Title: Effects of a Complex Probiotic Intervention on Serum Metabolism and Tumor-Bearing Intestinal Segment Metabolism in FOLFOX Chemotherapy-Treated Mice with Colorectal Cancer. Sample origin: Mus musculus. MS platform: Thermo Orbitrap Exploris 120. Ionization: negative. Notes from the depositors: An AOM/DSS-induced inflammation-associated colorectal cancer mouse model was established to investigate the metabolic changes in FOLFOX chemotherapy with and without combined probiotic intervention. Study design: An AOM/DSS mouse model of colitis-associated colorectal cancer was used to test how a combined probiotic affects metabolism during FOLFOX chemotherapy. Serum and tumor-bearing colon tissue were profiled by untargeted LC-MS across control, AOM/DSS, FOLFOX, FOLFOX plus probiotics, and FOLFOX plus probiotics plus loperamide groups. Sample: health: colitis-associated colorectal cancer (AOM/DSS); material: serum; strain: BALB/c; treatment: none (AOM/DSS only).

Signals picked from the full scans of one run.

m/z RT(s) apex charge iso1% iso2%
532.981 204 1.9e6 - - -
143.991 204 1.9e6 - - -
88.040 204 6.8e6 - - -
212.064 204 5.0e6 1 6 -
376.069 204 2.3e6 1 11 -
458.072 204 2.3e6 1 16 -
328.982 206 2.9e6 1 8 -
146.965 206 5.1e6 - - -
246.980 206 2.4e6 1 6 -
88.040 207 2.2e6 - - -
165.019 213 5.5e6 1 9 -
146.965 216 5.3e6 - - -
316.115 225 2.7e7 1 11 2
242.079 225 2.3e7 1 8 1
145.061 225 1.4e7 1 6 1
141.016 225 5.0e6 - - -
239.076 225 3.7e6 1 8 2
179.055 225 3.3e6 1 6 -
325.124 225 2.3e6 1 15 -
104.035 225 2.1e6 1 3 -
118.050 225 2.0e6 1 4 -
117.019 226 1.9e7 1 4 1
121.044 226 5.2e6 1 4 -
230.038 226 2.6e6 1 6 1
146.965 227 3.6e6 - - -
146.965 237 4.0e6 1 0 -
146.965 241 3.6e6 - - -
96.959 246 9.7e6 1 2 -
288.948 246 2.0e6 - - -
194.926 248 1.1e8 1 0 9
216.908 248 2.6e6 - - -
174.936 249 2.9e6 - - -
252.913 250 4.7e6 - - -
270.938 250 3.0e6 - - -
288.948 251 7.4e6 - - -
133.014 251 2.4e6 1 5 1
88.988 251 2.1e6 1 2 -
287.952 251 1.9e6 - - -
173.008 253 9.0e6 1 7 1
129.019 253 3.5e6 1 5 1
191.019 289 1.4e7 1 7 1
235.952 311 2.0e6 - - -
146.965 359 2.3e6 - - -
